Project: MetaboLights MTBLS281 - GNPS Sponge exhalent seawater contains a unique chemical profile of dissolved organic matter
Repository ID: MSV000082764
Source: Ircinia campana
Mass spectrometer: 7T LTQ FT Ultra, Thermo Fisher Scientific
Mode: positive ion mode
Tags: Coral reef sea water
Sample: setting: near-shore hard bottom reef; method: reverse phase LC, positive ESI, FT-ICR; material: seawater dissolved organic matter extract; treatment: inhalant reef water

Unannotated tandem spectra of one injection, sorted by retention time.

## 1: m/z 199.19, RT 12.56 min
{181.0237:100, 157.8760:23, 171.1574:20, 153.0340:18, 156.9967:17, 82.9967:16, 98.0180:14, 163.0642:14, 139.1168:13, 96.9599:11, 182.1417:9, 83.9768:9, 135.0759:8, 137.0800:8}

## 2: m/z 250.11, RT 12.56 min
{222.1035:100, 231.9932:47, 165.0377:12, 231.0489:9, 204.1304:7, 220.1401:6, 190.0156:5, 233.0968:4, 207.0184:4, 214.1705:4, 192.9691:4, 206.0927:3, 208.1371:3, 218.0130:3}

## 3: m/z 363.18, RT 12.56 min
{345.0247:100, 327.0371:19, 346.1426:15, 317.0780:13, 303.1573:8, 299.1586:7, 335.1709:6, 344.1587:5, 319.1288:5, 318.2361:5, 321.1418:4, 331.0762:4, 281.0312:4, 333.1266:3}

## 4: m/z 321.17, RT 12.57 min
{303.0730:100, 180.1087:19, 285.1302:16, 275.1075:13, 257.0800:9, 276.1522:7, 260.9104:6, 304.0560:6, 181.0072:5, 302.1850:5, 293.1176:4, 276.9166:4, 265.0084:4, 233.1582:4}

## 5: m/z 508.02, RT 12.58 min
{489.8966:100, 489.1716:40, 491.0105:11, 472.0380:10, 448.2748:5, 462.0055:5, 464.2433:4, 446.9125:3, 463.1414:3, 471.1445:3, 473.0723:3, 446.1654:3, 362.1476:2, 461.1143:2}

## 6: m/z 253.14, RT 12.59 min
{235.0750:100, 217.1087:15, 207.1297:10, 225.0604:9, 197.0728:8, 193.0338:7, 235.9572:6, 195.0388:4, 193.9760:4, 190.9422:3, 165.1711:3, 160.8986:3, 175.1325:3, 220.9573:3}

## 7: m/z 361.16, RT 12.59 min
{343.0721:100, 325.0313:15, 315.1772:15, 342.1942:14, 197.0384:13, 343.9892:13, 316.1838:10, 297.0418:7, 317.2170:7, 329.1607:7, 361.1557:5, 283.0345:5, 259.0909:4, 318.0868:4}

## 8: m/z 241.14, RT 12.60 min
{223.0025:100, 205.0294:17, 181.0261:15, 199.0560:7, 194.9814:6, 224.0496:5, 137.0961:5, 209.0146:5, 213.0374:5, 165.0465:5, 162.9747:3, 177.0831:2, 196.9583:2, 159.1285:1}

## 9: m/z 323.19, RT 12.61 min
{305.0877:100, 287.1105:16, 306.1903:12, 277.0319:12, 278.2321:6, 279.1317:5, 259.0636:4, 263.1490:4, 281.1217:4, 295.0329:4, 217.0765:4, 261.0554:3, 269.1609:3, 193.1701:3}

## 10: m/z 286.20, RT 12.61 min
{241.0167:100, 268.0822:98, 269.0406:50, 258.1309:21, 225.9906:21, 227.1094:15, 242.1119:12, 250.1601:11, 240.0791:9, 259.1394:9, 254.1270:8, 271.0823:7, 222.9825:7, 243.2091:7}

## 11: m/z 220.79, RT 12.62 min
{202.9868:100, 202.0233:69, 175.0136:14, 179.0501:13, 178.1439:12, 193.1140:12, 174.0743:10, 177.0988:9, 161.0145:8, 192.1664:8, 204.1794:6, 149.1071:5, 165.1439:4, 162.9478:4}

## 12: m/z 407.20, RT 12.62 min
{389.0002:100, 371.0991:25, 390.1317:13, 361.1311:10, 363.1375:7, 347.0549:5, 345.2246:5, 361.9689:5, 343.1748:4, 353.1389:4, 375.2141:4, 364.1472:4, 379.0980:4, 333.2565:3}

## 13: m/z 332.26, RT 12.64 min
{314.1566:100, 166.0722:58, 288.3374:32, 315.0014:23, 287.1561:16, 286.2251:15, 272.0196:13, 290.0514:9, 296.2301:8, 304.1772:8, 147.1660:7, 138.0842:7, 152.0990:7, 289.2274:7}

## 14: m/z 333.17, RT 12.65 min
{315.0483:100, 166.0778:23, 288.2563:15, 296.9829:13, 287.0949:13, 314.3064:8, 289.1120:7, 273.0975:7, 245.1002:7, 316.1271:6, 152.0719:5, 301.0367:5, 305.1860:5, 269.2136:4}

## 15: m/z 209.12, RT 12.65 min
{191.0253:100, 163.0368:22, 167.1109:16, 148.9791:16, 181.0142:14, 191.9292:9, 152.9701:9, 125.0125:7, 134.9920:7, 173.1219:6, 94.8879:4, 144.9561:4, 121.0300:4, 137.0568:4}

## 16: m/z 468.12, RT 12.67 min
{450.0932:100, 340.1722:68, 449.1176:57, 451.0946:34, 433.0712:23, 430.9986:11, 421.3226:10, 280.2263:9, 423.2770:9, 431.9781:9, 421.9974:9, 322.2113:8, 436.2325:8, 424.1202:6}

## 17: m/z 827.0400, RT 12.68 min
{809.0897:100, 808.0941:66, 791.3295:13, 810.2390:11, 773.7324:11, 790.0023:10, 783.2245:10, 782.4109:10, 746.5629:8, 764.0296:8, 794.9124:7, 781.2159:7, 794.0961:7, 790.6245:6}

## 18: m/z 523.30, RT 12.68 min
{505.1384:100, 479.0501:18, 486.9627:15, 506.1281:15, 478.1979:7, 461.1259:7, 469.1831:5, 488.3851:4, 441.2721:4, 463.3029:4, 477.2796:4, 491.0196:4, 415.1082:4, 487.7379:4}

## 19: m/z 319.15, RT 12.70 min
{301.0939:100, 283.1197:14, 273.0583:12, 255.0552:10, 259.1101:5, 275.1320:5, 302.0189:5, 277.0545:4, 265.0826:4, 291.0370:4, 287.1507:3, 218.9375:2, 257.0779:2, 247.0587:2}

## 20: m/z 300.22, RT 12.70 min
{241.0519:100, 282.0505:97, 283.0222:66, 139.0178:19, 256.1617:14, 265.0730:13, 272.1574:11, 255.0315:10, 242.0093:10, 157.0422:9, 272.9822:9, 240.0510:8, 256.9323:8, 254.1438:7}

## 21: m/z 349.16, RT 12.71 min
{331.1248:100, 303.1728:16, 313.1292:12, 332.1179:11, 285.1994:9, 305.1612:7, 287.0676:5, 289.0033:4, 317.3428:4, 261.0171:4, 267.1272:4, 321.1222:4, 307.0679:3, 295.3150:3}

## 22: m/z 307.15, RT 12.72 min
{289.1156:100, 261.1112:17, 271.0620:14, 290.0953:11, 288.0859:10, 263.1335:9, 247.0530:7, 264.9903:5, 278.9694:5, 275.1183:5, 262.0967:4, 235.2021:3, 207.1236:3, 219.0299:3}

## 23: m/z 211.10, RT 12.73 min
{192.9865:100, 148.9505:71, 151.0814:37, 169.1092:30, 153.0422:20, 108.9698:18, 182.9896:15, 175.0296:13, 95.0772:12, 164.9438:12, 194.1149:9, 98.9058:7, 135.1041:7, 132.9482:5}

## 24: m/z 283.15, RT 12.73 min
{265.0673:100, 237.0642:16, 247.0302:11, 255.0630:9, 266.2778:9, 223.0921:7, 238.0331:6, 221.1436:6, 251.1343:6, 239.0477:6, 219.0816:6, 133.9624:6, 211.1189:5, 264.0521:4}

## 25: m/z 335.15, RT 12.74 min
{317.0483:100, 299.1188:19, 317.9488:10, 289.1653:9, 271.0566:7, 303.0884:6, 335.1474:5, 275.1407:5, 316.1197:5, 235.1554:3, 291.2057:3, 307.1584:3, 273.1551:3, 281.0521:3}

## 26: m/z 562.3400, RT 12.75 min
{544.1519:100, 545.1759:66, 553.7354:42, 526.1768:20, 526.9336:16, 518.2130:14, 553.1636:13, 517.3823:11, 499.4048:9, 525.2610:8, 280.7526:7, 519.2867:7, 498.2225:6, 508.4266:6}

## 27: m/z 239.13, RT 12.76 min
{220.9809:100, 193.0124:17, 203.0441:14, 179.0184:11, 197.0512:9, 177.1691:8, 210.9307:7, 153.0649:6, 206.9608:5, 222.1481:4, 133.0704:4, 160.9918:4, 164.9775:3, 195.0618:3}

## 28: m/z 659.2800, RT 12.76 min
{641.1213:100, 615.2916:28, 623.2147:20, 642.1210:20, 597.4122:12, 649.7278:9, 609.3261:9, 640.3009:7, 606.8058:7, 624.3436:6, 627.3525:5, 631.0405:5, 527.3101:5, 560.6022:5}

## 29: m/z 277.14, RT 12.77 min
{259.0809:100, 235.0632:16, 204.9200:14, 231.1786:14, 249.1538:9, 233.0153:8, 217.2450:8, 241.0284:7, 260.0850:6, 245.0855:5, 213.1657:5, 189.1045:3, 109.9939:3, 234.2814:3}

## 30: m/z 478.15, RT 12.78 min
{460.0939:100, 459.1314:42, 442.1307:41, 441.1939:13, 461.1037:13, 433.2268:8, 443.0667:6, 415.2174:5, 432.1992:5, 233.0088:5, 434.1421:5, 431.2618:5, 404.1782:4, 468.8008:3}
